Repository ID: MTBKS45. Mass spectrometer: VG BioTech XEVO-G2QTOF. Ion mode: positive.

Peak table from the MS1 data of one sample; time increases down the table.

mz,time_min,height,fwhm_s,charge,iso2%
227.143,1.81,2.8e2,1,-,-
114.055,1.82,3.5e2,2,-,-
277.141,1.82,4.2e2,2,-,-
166.071,1.82,4.3e2,1,-,-
471.113,1.82,3.4e2,1,-,-
241.153,1.82,5.4e2,1,-,-
333.135,1.82,4.3e2,1,-,-
424.067,1.83,4.5e2,2,-,-
166.061,1.83,3.1e2,1,-,-
358.097,1.83,4.5e2,1,-,-
256.999,1.83,4.2e2,1,-,-
229.153,1.83,2.6e2,2,-,-
340.110,1.83,3.0e2,2,-,-
231.086,1.83,5.8e2,2,-,-
307.082,1.83,3.7e2,1,-,-
215.111,1.83,3.0e2,1,-,-
319.081,1.83,2.8e2,2,-,-
183.087,1.83,4.0e2,1,-,-
308.094,1.83,2.7e2,1,-,-
414.163,1.84,5.0e2,2,-,-
229.157,1.84,3.2e2,1,-,-
209.102,1.84,3.1e2,2,-,-
325.112,1.84,3.0e2,2,-,-
380.044,1.85,4.5e2,1,1,-
196.044,1.85,3.1e2,2,-,-
138.093,1.85,3.1e2,1,-,-
221.094,1.86,2.6e2,2,-,-
186.958,1.86,3.6e2,1,-,-
138.092,1.86,3.4e2,1,-,-
176.094,1.87,3.5e2,0,-,-
196.064,1.87,3.5e2,1,-,-
175.124,1.87,3.4e2,1,-,-
225.046,1.87,2.6e2,1,-,-
182.080,1.87,4.4e2,1,-,-
307.095,1.88,2.6e2,1,-,-
308.093,1.88,2.8e2,2,-,-
196.067,1.89,3.2e2,2,-,-
201.040,1.89,2.8e2,1,-,-
141.957,1.90,2.7e2,1,-,-
372.115,1.90,4.4e2,2,-,-
299.115,1.90,2.8e2,1,-,-
158.004,1.92,2.8e2,1,-,-
186.962,1.92,3.0e2,1,-,-
128.950,1.92,2.8e2,1,-,-
211.064,1.92,3.0e2,1,-,-
152.058,1.92,2.8e2,1,-,-
583.165,1.92,3.2e2,1,-,-
241.157,1.92,6.1e2,5,-,-
186.953,1.93,3.8e2,1,-,-
147.050,1.93,3.2e2,2,-,-
142.073,1.93,2.6e2,1,-,-
345.134,1.94,3.8e2,2,-,-
299.118,1.94,5.7e2,1,-,-
160.080,1.94,5.4e2,3,-,-
175.120,1.94,4.6e2,1,-,-
158.004,1.94,2.8e2,1,-,-
137.063,1.94,4.7e2,2,-,-
147.047,1.95,2.7e2,1,-,-
299.121,1.95,4.5e2,1,-,-
141.957,1.95,4.1e2,1,-,-
186.958,1.95,3.8e2,3,-,-
196.064,1.96,2.8e2,1,-,-
210.060,1.96,3.6e2,1,-,-
130.967,1.96,3.2e2,2,-,-
137.067,1.97,3.1e2,1,-,-
114.055,1.97,2.9e2,1,-,-
467.225,1.97,5.9e2,2,-,-
130.968,1.97,4.7e2,0,-,-
141.959,1.98,4.2e2,3,1,-
141.962,1.99,4.5e2,1,-,-
182.988,2.00,2.6e2,1,-,-
141.959,2.01,6.0e2,3,-,-
361.142,2.01,3.6e2,1,-,-
241.153,2.02,3.2e2,1,-,-
342.143,2.02,6.1e2,2,-,-
111.019,2.02,2.7e2,1,-,-
130.966,2.03,3.3e2,1,-,-
158.003,2.04,3.2e2,1,-,-
175.121,2.04,3.0e2,1,-,-
241.156,2.04,2.7e2,1,-,-
153.038,2.06,3.8e2,2,-,-
203.081,2.08,5.3e2,2,-,-
221.091,2.08,3.6e2,2,-,-
175.089,2.08,3.1e2,3,-,-
306.039,2.08,4.7e2,3,-,-
275.113,2.08,3.6e2,2,-,-
286.093,2.08,2.7e2,2,-,-
163.061,2.08,3.4e2,2,-,-
307.103,2.08,4.5e2,1,-,-
203.083,2.09,4.3e2,1,-,-
127.039,2.09,3.0e2,4,-,-
145.050,2.09,4.9e2,1,-,-
144.051,2.11,2.8e2,1,-,-
308.104,2.11,2.7e2,1,-,-
130.968,2.12,3.6e2,3,-,-
178.125,2.12,4.3e2,1,-,-
147.078,2.12,3.1e2,1,-,-
130.964,2.12,2.9e2,1,-,-
130.965,2.14,3.1e2,1,-,-
175.120,2.14,4.0e2,1,-,-
286.134,2.14,3.1e2,1,-,-
128.951,2.14,2.6e2,1,-,-
110.019,2.16,3.8e2,1,-,-
186.958,2.17,5.5e2,14,-,-
324.097,2.18,3.5e2,1,-,-
271.074,2.18,3.2e2,3,-,-
141.958,2.18,5.9e2,3,-,-
111.020,2.18,3.9e2,1,-,-
158.001,2.18,3.8e2,1,-,-
113.963,2.19,3.4e2,1,-,-
197.080,2.19,3.5e2,2,-,-
110.021,2.21,2.8e2,1,-,-
164.072,2.22,5.9e2,1,-,-
192.065,2.22,4.0e2,1,-,-
186.956,2.22,6.2e2,4,-,-
209.040,2.23,3.5e2,1,-,-
145.051,2.24,2.7e2,1,-,-
302.122,2.25,4.0e2,1,-,-
130.965,2.25,2.7e2,1,-,-
111.020,2.26,3.6e2,1,-,-
128.950,2.26,2.8e2,1,-,-
130.967,2.26,4.1e2,3,-,-
110.021,2.27,2.9e2,1,-,-
203.057,2.28,2.6e2,1,-,-
291.084,2.29,3.9e2,1,1,-
186.959,2.30,4.0e2,1,-,-
175.119,2.30,3.6e2,2,-,-
291.088,2.30,3.3e2,1,-,-
226.072,2.31,2.8e2,1,-,-
158.004,2.31,4.3e2,2,-,-
175.121,2.31,2.9e2,1,-,-
127.039,2.32,3.0e2,2,-,-
236.132,2.32,3.0e2,2,-,-
175.119,2.33,3.2e2,1,-,-
365.194,2.33,3.4e2,2,-,-
320.132,2.34,4.5e2,1,-,-
103.055,2.34,4.4e2,2,-,-
327.050,2.35,6.0e2,1,-,-
454.163,2.35,3.2e2,1,-,-
320.136,2.36,5.2e2,2,-,-
168.090,2.36,3.6e2,2,-,-
342.119,2.36,3.6e2,1,-,-
159.085,2.36,3.1e2,0,-,-
394.129,2.37,2.8e2,2,-,-
486.220,2.37,5.0e2,2,-,-
196.062,2.38,5.5e2,2,-,-
320.133,2.38,4.3e2,1,-,-
130.968,2.39,3.6e2,0,-,-
358.103,2.39,2.7e2,1,-,-
385.113,2.39,3.1e2,1,-,-
242.058,2.39,2.7e2,1,-,-
320.136,2.41,5.2e2,3,-,-
140.072,2.41,3.0e2,1,-,-
112.076,2.41,5.7e2,3,-,-
158.003,2.41,4.2e2,3,-,-
342.116,2.41,3.9e2,2,-,-
130.966,2.41,4.5e2,4,-,-
111.021,2.41,4.0e2,1,-,-
182.985,2.41,2.6e2,1,-,-
140.069,2.41,3.3e2,1,-,-
373.046,2.42,3.3e2,2,-,-
159.085,2.42,4.6e2,1,-,-
161.063,2.43,3.0e2,2,-,-
162.057,2.43,3.4e2,3,-,-
110.021,2.44,4.2e2,3,-,-
111.019,2.44,4.1e2,1,-,-
194.084,2.44,3.6e2,1,-,-
195.125,2.44,2.8e2,1,-,-
178.090,2.44,4.6e2,2,-,-
342.122,2.44,3.9e2,2,-,-
213.039,2.44,2.6e2,1,-,-
389.041,2.44,4.4e2,1,1,-
365.200,2.44,4.2e2,0,-,-
479.105,2.45,3.3e2,2,-,-
159.030,2.45,3.2e2,2,-,-
643.113,2.45,2.7e2,1,-,-
642.111,2.45,2.8e2,1,-,-
109.028,2.45,4.0e2,2,-,-
145.050,2.45,3.6e2,1,-,-
290.085,2.45,3.0e2,1,-,-
346.098,2.46,4.0e2,1,-,-
175.120,2.46,3.6e2,3,-,-
349.029,2.46,2.7e2,1,-,-
240.054,2.47,6.4e2,1,-,-
111.020,2.47,4.2e2,1,-,-
349.022,2.47,2.9e2,2,-,-
334.063,2.47,3.9e2,1,-,-
317.085,2.47,5.5e2,1,-,-
166.090,2.48,3.7e2,1,-,-
186.960,2.48,5.0e2,1,-,-
312.129,2.48,4.7e2,1,-,-
240.045,2.48,4.2e2,1,-,-
202.110,2.48,3.5e2,1,-,-
182.985,2.49,3.0e2,2,-,-
221.128,2.49,2.6e2,2,-,-
333.065,2.49,3.0e2,1,-,-
231.053,2.49,2.8e2,1,-,-
111.021,2.50,3.4e2,1,-,-
130.965,2.50,3.5e2,1,-,-
141.959,2.51,5.2e2,4,-,-
130.967,2.51,4.8e2,4,-,-
158.003,2.51,4.1e2,6,-,-
319.131,2.54,3.5e2,1,-,-
310.163,2.55,4.1e2,1,2,-
128.953,2.55,2.8e2,1,-,-
355.120,2.55,3.8e2,1,1,-
355.110,2.55,3.8e2,2,-,-
186.957,2.56,6.1e2,7,-,-
225.074,2.56,3.9e2,2,-,-
199.059,2.56,3.6e2,1,-,-
111.020,2.56,4.7e2,1,-,-
310.167,2.56,2.9e2,1,-,-
125.024,2.56,3.2e2,1,-,-
305.098,2.57,3.8e2,1,-,-
199.063,2.58,4.6e2,2,-,-
141.959,2.58,4.4e2,2,-,-
130.965,2.58,4.4e2,1,-,-
175.119,2.58,3.2e2,5,-,-
155.071,2.58,3.9e2,1,-,-
207.068,2.58,2.7e2,1,-,-
158.002,2.58,3.4e2,2,-,-
128.951,2.58,2.8e2,2,-,-
130.968,2.59,4.4e2,1,-,-
199.059,2.59,3.6e2,1,-,-
332.132,2.59,2.8e2,2,-,-
117.055,2.59,3.3e2,3,-,-
332.136,2.59,2.7e2,1,-,-
186.957,2.59,6.0e2,4,-,-
400.148,2.60,6.0e2,1,-,-
268.070,2.61,4.3e2,1,-,-
130.965,2.62,3.5e2,1,-,-
238.091,2.62,5.2e2,1,-,-
238.097,2.62,6.3e2,1,-,-
158.005,2.62,3.1e2,1,-,-
130.066,2.63,3.4e2,3,-,-
196.064,2.63,2.7e2,1,-,-
130.069,2.64,3.6e2,1,-,-
112.019,2.65,2.8e2,1,-,-
471.204,2.66,3.9e2,2,-,-
471.197,2.66,3.5e2,3,-,-
111.020,2.68,6.0e2,1,-,-
182.988,2.68,2.7e2,3,-,-
186.959,2.69,4.8e2,1,-,-
110.020,2.70,4.9e2,5,-,-
141.958,2.70,4.3e2,3,-,-
128.951,2.70,2.7e2,3,-,-
284.996,2.70,3.2e2,1,-,-
298.098,2.70,3.0e2,1,-,-
538.194,2.70,6.0e2,2,-,-
113.964,2.71,3.0e2,3,-,-
182.984,2.71,2.8e2,1,-,-
159.966,2.71,2.6e2,1,-,-
186.957,2.71,6.2e2,8,-,-
158.004,2.71,4.8e2,1,-,-
538.184,2.72,3.2e2,1,-,-
284.994,2.72,3.9e2,1,-,-
360.103,2.73,2.8e2,1,-,-
175.119,2.74,3.2e2,1,-,-
186.952,2.75,4.3e2,1,-,-
141.960,2.75,3.3e2,2,-,-
532.158,2.76,2.8e2,1,-,-
111.018,2.76,2.7e2,1,-,-
362.132,2.77,3.6e2,1,-,-
141.958,2.77,4.0e2,1,-,-
182.985,2.77,3.3e2,1,-,-
196.063,2.77,2.8e2,1,-,-
130.967,2.79,5.1e2,1,-,-
175.117,2.79,3.0e2,1,-,-
111.020,2.80,5.2e2,3,-,-
112.018,2.80,3.0e2,1,-,-
141.956,2.81,3.4e2,1,-,-
128.950,2.81,3.1e2,3,-,-
111.021,2.81,3.6e2,3,-,-
160.081,2.81,3.6e2,1,-,-
413.141,2.82,3.2e2,1,-,-
146.064,2.83,2.7e2,0,-,-
146.060,2.83,4.5e2,2,-,-
395.022,2.83,3.4e2,0,-,-
396.024,2.84,2.6e2,1,-,-
475.979,2.84,3.5e2,1,-,-
279.097,2.84,2.8e2,1,-,-
307.162,2.84,2.7e2,2,-,-
474.971,2.84,2.6e2,1,-,-
546.195,2.85,4.1e2,1,-,-
326.094,2.85,3.5e2,1,-,-
196.047,2.86,4.6e2,3,-,-
344.102,2.86,4.6e2,2,-,-
616.089,2.86,3.8e2,1,-,-
374.079,2.86,5.2e2,2,-,-
146.064,2.86,3.1e2,1,-,-
164.037,2.86,3.5e2,1,-,-
182.044,2.86,5.3e2,1,-,-
763.160,2.86,3.6e2,2,-,-
344.108,2.87,4.5e2,2,-,-
477.979,2.87,3.0e2,2,-,-
155.032,2.87,2.6e2,0,-,-
474.979,2.87,3.1e2,1,-,-
181.058,2.87,5.3e2,0,-,-
380.062,2.87,4.6e2,2,-,-
536.119,2.87,3.2e2,1,-,-
111.021,2.88,2.8e2,2,-,-
475.981,2.88,5.4e2,3,-,-
186.958,2.89,4.4e2,1,-,-
205.096,2.89,4.1e2,1,-,-
510.223,2.89,4.7e2,2,1,-
130.965,2.89,3.5e2,1,-,-
110.019,2.90,3.5e2,1,-,-
395.020,2.91,4.2e2,1,-,-
510.216,2.91,3.6e2,1,-,-
191.034,2.91,3.4e2,3,-,-
324.090,2.91,4.1e2,1,-,-
111.021,2.92,4.8e2,1,-,-
141.960,2.92,3.8e2,1,-,-
342.108,2.93,4.1e2,1,-,-
158.003,2.93,4.8e2,2,-,-
130.966,2.94,3.4e2,1,-,-
130.970,2.94,2.9e2,1,-,-
110.020,2.95,5.3e2,1,-,-
111.022,2.96,4.4e2,1,-,-
158.084,2.96,3.4e2,2,-,-
158.080,2.96,3.7e2,2,-,-
130.967,2.96,3.9e2,5,-,-
171.992,2.97,2.7e2,1,-,-
111.019,2.98,5.5e2,1,-,-
175.119,2.98,2.8e2,3,-,-
158.004,2.99,4.4e2,1,-,-
199.990,3.00,2.8e2,2,-,-
113.964,3.01,2.7e2,1,-,-
158.002,3.02,3.7e2,4,-,-
323.166,3.02,2.9e2,2,-,-
409.110,3.02,2.7e2,2,-,-
432.184,3.02,3.8e2,1,-,-
426.093,3.03,2.9e2,1,-,-
130.969,3.03,2.8e2,1,-,-
381.137,3.03,3.1e2,1,-,-
224.067,3.03,3.9e2,1,-,-
432.192,3.03,3.1e2,1,-,-
204.123,3.03,2.8e2,1,-,-
405.158,3.04,3.2e2,1,-,-
548.042,3.04,2.9e2,1,-,-
226.082,3.04,4.6e2,1,-,-
184.116,3.04,4.1e2,2,-,-
224.070,3.04,3.9e2,1,-,-
185.123,3.04,3.2e2,2,-,-
180.086,3.04,2.9e2,1,-,-
254.106,3.05,5.2e2,2,-,-
203.129,3.05,4.6e2,2,-,-
416.166,3.05,2.8e2,1,-,-
131.068,3.06,3.3e2,1,-,-
181.090,3.06,3.2e2,0,-,-
407.069,3.06,3.2e2,1,-,-
239.045,3.06,2.7e2,2,-,-
189.053,3.07,3.0e2,3,-,-
249.089,3.07,5.8e2,2,-,-
235.080,3.07,4.1e2,0,-,-
239.049,3.07,3.2e2,3,-,-
498.170,3.07,2.9e2,1,-,-
422.024,3.07,5.5e2,3,1,-
502.989,3.07,4.2e2,3,-,-
277.170,3.07,6.1e2,2,-,-
111.018,3.11,3.1e2,1,-,-
252.107,3.11,3.5e2,1,-,-
366.183,3.11,2.7e2,2,-,-
130.159,3.11,2.6e2,1,-,-
171.150,3.12,3.2e2,1,-,-
414.164,3.12,2.8e2,1,-,-
366.176,3.12,2.7e2,1,-,-
202.124,3.12,3.5e2,1,-,-
130.965,3.12,4.4e2,1,-,-
208.065,3.13,5.0e2,1,-,-
130.968,3.14,5.2e2,2,-,-
199.988,3.15,3.2e2,1,-,-
171.996,3.15,3.0e2,1,-,-
182.987,3.16,2.9e2,1,-,-
158.003,3.17,4.6e2,5,-,-
209.155,3.17,3.6e2,1,-,-
354.137,3.17,3.1e2,1,-,-
110.022,3.18,3.3e2,1,-,-
141.956,3.18,4.0e2,1,-,-
141.961,3.19,3.4e2,1,-,-
171.992,3.19,3.1e2,1,-,-
128.952,3.19,3.2e2,1,-,-
199.988,3.21,2.7e2,1,-,-
175.121,3.22,3.0e2,1,-,-
130.966,3.23,4.6e2,3,-,-
182.986,3.23,3.6e2,6,-,-
141.958,3.23,4.2e2,4,-,-
369.114,3.23,3.0e2,1,-,-
175.117,3.24,3.0e2,1,-,-
112.020,3.24,3.4e2,1,-,-
312.109,3.24,3.0e2,1,-,-
369.120,3.25,4.4e2,1,1,-
354.133,3.25,3.3e2,1,-,-
369.124,3.26,3.3e2,1,-,-
128.949,3.26,3.0e2,1,-,-
352.126,3.27,3.0e2,1,-,-
279.093,3.27,2.6e2,1,-,-
422.137,3.27,4.8e2,2,-,-
225.078,3.27,2.7e2,2,-,-
262.075,3.27,3.9e2,1,-,-
